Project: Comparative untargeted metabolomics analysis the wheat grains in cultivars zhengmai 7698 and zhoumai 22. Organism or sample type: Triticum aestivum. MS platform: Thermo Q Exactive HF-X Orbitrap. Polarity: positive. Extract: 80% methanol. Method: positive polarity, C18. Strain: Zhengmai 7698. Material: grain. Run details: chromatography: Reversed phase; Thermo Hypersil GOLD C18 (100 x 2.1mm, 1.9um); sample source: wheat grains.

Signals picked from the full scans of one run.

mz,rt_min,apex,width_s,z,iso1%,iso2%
613.3187,6.46,1.8e7,5,1,31,-
365.2661,6.46,1.7e7,6,1,20,-
511.3236,6.46,4.6e6,12,1,39,-
361.2346,6.47,2.4e7,5,1,24,-
321.2423,6.47,1.2e7,8,1,19,-
253.1409,6.47,3.3e6,6,-,-,-
180.1359,6.48,2.1e7,4,-,-,-
263.1253,6.48,1.9e7,4,1,15,-
509.3082,6.48,1.3e7,11,1,28,-
232.1308,6.48,1.2e7,4,1,14,-
210.1489,6.48,4.5e6,4,-,-,-
650.3660,6.48,3.8e6,4,1,39,-
365.3158,6.48,3.4e6,4,-,-,-
242.2114,6.49,1.1e7,4,1,12,-
262.1778,6.49,3.3e6,5,-,-,-
458.3628,6.50,1.2e7,8,1,34,-
531.2576,6.50,8.2e6,5,1,36,-
615.3344,6.50,5.3e6,7,1,37,-
223.0637,6.52,9.7e6,14,-,-,-
395.2903,6.52,8.8e6,4,1,24,-
350.9869,6.52,7.4e6,5,-,-,-
265.0529,6.52,4.2e6,11,-,-,-
237.0794,6.52,4.1e6,16,-,-,-
446.3629,6.52,4.0e6,4,1,29,-
179.1067,6.53,1.9e7,4,1,11,-
221.1512,6.53,1.8e7,4,1,14,-
269.0784,6.53,1.6e7,4,1,16,-
213.1461,6.53,7.7e6,5,-,-,-
348.9900,6.53,7.1e6,5,-,-,-
417.2738,6.53,4.3e6,5,-,-,-
241.1410,6.53,3.9e6,6,-,-,-
239.1618,6.53,5.6e6,6,-,-,-
247.1305,6.54,1.1e7,9,1,12,-
407.2403,6.54,1.0e7,11,1,25,-
225.1487,6.54,4.5e6,4,-,-,-
361.2848,6.55,1.7e7,4,1,21,-
335.1828,6.55,1.4e7,4,1,19,-
412.3557,6.55,4.5e6,5,1,34,-
205.1200,6.56,9.9e6,4,-,-,-
261.1463,6.56,8.1e6,6,1,14,-
183.1381,6.56,5.9e6,4,-,-,-
424.3572,6.56,4.6e6,4,1,34,-
470.2591,6.56,3.5e6,4,-,-,-
397.3045,6.56,3.5e6,5,-,-,-
227.1156,6.57,4.6e6,13,-,-,-
223.1668,6.57,3.7e6,7,-,-,-
239.1254,6.57,3.5e6,5,-,-,-
437.1934,6.58,2.0e7,5,1,26,-
440.3522,6.58,9.4e6,5,1,32,-
277.0718,6.59,1.6e7,25,-,-,-
529.3342,6.59,4.8e6,4,1,28,-
334.2351,6.60,2.1e7,12,1,20,-
257.1148,6.60,1.5e7,4,1,14,-
403.2932,6.60,1.3e7,5,1,29,-
381.3108,6.60,1.1e7,4,1,25,-
309.2044,6.60,8.9e6,11,1,17,-
235.1321,6.60,4.6e6,5,-,-,-
363.3009,6.60,4.2e6,4,-,-,-
253.1773,6.60,3.7e6,4,-,-,-
311.1852,6.61,1.0e7,5,1,18,-
332.2195,6.61,7.7e6,15,-,-,-
355.1497,6.61,7.6e6,5,1,20,-
209.1174,6.61,3.5e6,5,-,-,-
337.2348,6.62,2.2e7,5,1,22,-
158.1539,6.62,2.0e7,4,1,10,-
279.2320,6.62,3.4e6,5,-,-,-
249.1097,6.63,1.7e7,4,1,13,-
406.3524,6.63,1.4e7,4,1,24,-
275.2005,6.63,8.3e6,6,1,18,-
237.1123,6.63,7.5e6,5,-,-,-
359.2179,6.63,4.0e6,7,-,-,-
256.2634,6.64,2.5e7,5,1,15,-
293.2108,6.64,1.4e7,5,1,24,-
384.3081,6.64,1.4e7,4,1,18,-
355.1854,6.64,9.8e6,5,1,19,-
149.0232,6.64,5.8e6,6,-,-,-
228.2687,6.64,5.2e6,5,-,-,-
181.0496,6.64,5.0e6,6,-,-,-
423.1777,6.64,4.5e6,8,-,-,-
300.2899,6.64,3.3e6,4,-,-,-
277.1790,6.65,7.5e6,6,1,19,-
299.1615,6.65,6.1e6,4,1,20,-
381.1946,6.65,3.6e6,4,-,-,-
317.1722,6.66,1.6e7,5,1,20,-
263.1254,6.66,7.5e6,4,1,14,-
233.1512,6.66,4.4e6,8,-,-,-
174.1277,6.66,4.2e6,5,-,-,-
308.2195,6.66,4.0e6,4,-,-,-
339.1544,6.66,3.3e6,5,-,-,-
271.1878,6.66,3.2e6,5,-,-,-
350.2297,6.67,1.3e7,5,1,18,-
272.2584,6.67,4.7e6,4,-,-,-
295.2265,6.67,4.2e6,5,1,25,-
334.2949,6.67,4.1e6,5,-,-,-
276.1934,6.67,3.4e6,4,-,-,-
237.1460,6.68,8.9e6,5,-,-,-
277.2160,6.68,8.6e6,5,1,23,-
249.1824,6.68,7.1e6,5,1,15,-
357.2013,6.68,5.8e6,5,1,22,-
278.2091,6.68,4.4e6,4,-,-,-
290.2688,6.69,2.4e7,4,1,18,-
460.3782,6.69,8.9e6,4,1,30,-
291.1951,6.70,1.4e7,5,1,20,-
393.2243,6.70,1.3e7,5,1,21,-
353.1697,6.70,6.8e6,5,1,21,-
710.4599,6.71,4.6e6,4,1,40,-
135.0804,6.72,1.9e7,5,1,11,-
644.4512,6.72,1.2e7,4,1,41,-
397.2000,6.72,4.8e6,4,-,-,-
295.1177,6.72,3.4e6,5,-,-,-
243.0959,6.73,2.3e7,5,2,25,-
434.1847,6.73,1.6e7,4,2,56,-
867.3708,6.73,1.2e7,5,1,57,28
227.0828,6.73,1.1e7,4,2,24,-
252.1012,6.73,9.6e6,5,2,35,-
483.1856,6.73,8.3e6,5,1,45,-
236.0881,6.73,4.6e6,5,2,31,-
438.1674,6.73,4.5e6,6,-,-,-
133.0647,6.73,4.2e6,5,-,-,-
281.1382,6.74,1.9e7,6,1,18,-
505.1806,6.74,1.7e7,5,1,31,8
460.2686,6.74,1.2e7,8,1,32,-
521.1459,6.74,9.9e6,5,1,34,-
846.4413,6.74,7.8e6,4,1,69,18
259.1090,6.74,4.9e6,4,2,31,-
117.0700,6.74,4.5e6,6,-,-,-
267.1568,6.74,4.4e6,5,-,-,-
107.0858,6.74,4.3e6,5,-,-,-
115.0544,6.74,4.2e6,6,-,-,-
515.1360,6.74,3.9e6,5,1,34,-
310.2715,6.74,3.7e6,5,-,-,-
531.2732,6.74,3.4e6,3,-,-,-
589.1336,6.74,3.3e6,3,-,-,-
476.2635,6.74,3.3e6,6,-,-,-
355.2453,6.75,4.8e6,5,1,24,-
514.3156,6.75,4.2e6,9,-,-,-
422.1688,6.75,3.6e6,5,-,-,-
437.2207,6.76,1.6e7,5,1,21,-
409.2561,6.76,1.3e7,7,1,24,-
249.1097,6.76,1.3e7,5,1,14,-
426.3726,6.77,2.1e7,5,1,34,-
253.1410,6.77,6.4e6,5,-,-,-
246.1464,6.77,3.5e6,4,-,-,-
265.1782,6.78,1.4e7,15,1,19,-
240.2322,6.78,7.3e6,5,-,-,-
301.2848,6.79,9.6e6,4,1,22,-
170.0964,6.79,6.7e6,4,-,-,-
259.1305,6.79,6.7e6,4,-,-,-
285.1436,6.79,5.4e6,7,-,-,-
392.2542,6.79,4.4e6,4,1,35,-
428.3532,6.79,3.2e6,5,1,42,-
414.2362,6.80,1.8e7,4,1,25,-
411.3619,6.80,1.1e7,55,1,33,-
428.3893,6.80,7.6e6,4,1,35,-
414.3732,6.80,6.0e6,5,1,30,-
442.3677,6.81,6.9e6,5,1,37,-
523.2872,6.81,4.1e6,5,1,27,-
319.1878,6.82,8.8e6,4,1,16,-
221.1511,6.82,7.2e6,5,-,-,-
273.1460,6.82,3.5e6,5,-,-,-
553.3501,6.82,3.3e6,5,-,-,-
381.3108,6.83,1.4e7,4,1,20,-
315.1565,6.83,9.9e6,5,1,21,-
424.3570,6.83,5.9e6,5,1,36,-
289.1409,6.83,5.6e6,5,1,19,-
363.3002,6.83,4.1e6,4,-,-,-
403.2931,6.84,1.0e7,5,1,26,-
293.1742,6.84,3.7e6,5,-,-,-
244.2635,6.85,2.6e7,4,1,17,-
304.2846,6.85,1.2e7,5,-,-,-
275.1617,6.85,4.1e6,5,-,-,-
433.3439,6.86,1.9e7,31,1,32,-
273.1097,6.86,1.7e7,4,1,16,-
309.1225,6.86,8.0e6,4,1,14,-
121.0285,6.86,6.2e6,4,-,-,-
217.0836,6.86,4.9e6,4,-,-,-
311.0802,6.86,4.5e6,4,-,-,-
373.2115,6.86,3.9e6,4,-,-,-
331.1047,6.86,3.5e6,4,-,-,-
251.1617,6.87,5.7e6,13,-,-,-
304.2996,6.88,5.4e6,5,1,21,-
310.2352,6.89,5.6e6,5,1,20,-
336.2507,6.91,2.1e7,17,1,22,-
332.3157,6.91,5.3e6,4,1,23,-
649.5010,6.91,4.3e6,46,-,-,-
315.2529,6.92,6.8e6,4,1,26,-
347.1251,6.92,5.1e6,5,1,21,-
279.2317,6.93,2.3e7,5,1,21,-
353.1997,6.93,1.4e7,5,1,22,-
297.2422,6.93,1.3e7,4,1,21,-
347.1827,6.93,5.7e6,5,1,20,-
261.2212,6.93,5.0e6,5,-,-,-
278.2090,6.94,7.2e6,7,1,17,-
184.1696,6.95,7.1e6,5,-,-,-
206.1516,6.95,6.4e6,5,-,-,-
479.2610,6.96,1.2e7,3,1,26,-
113.0235,6.96,6.7e6,4,-,-,-
313.0957,6.96,5.7e6,4,-,-,-
345.1219,6.96,5.3e6,4,-,-,-
267.0994,6.96,3.3e6,4,-,-,-
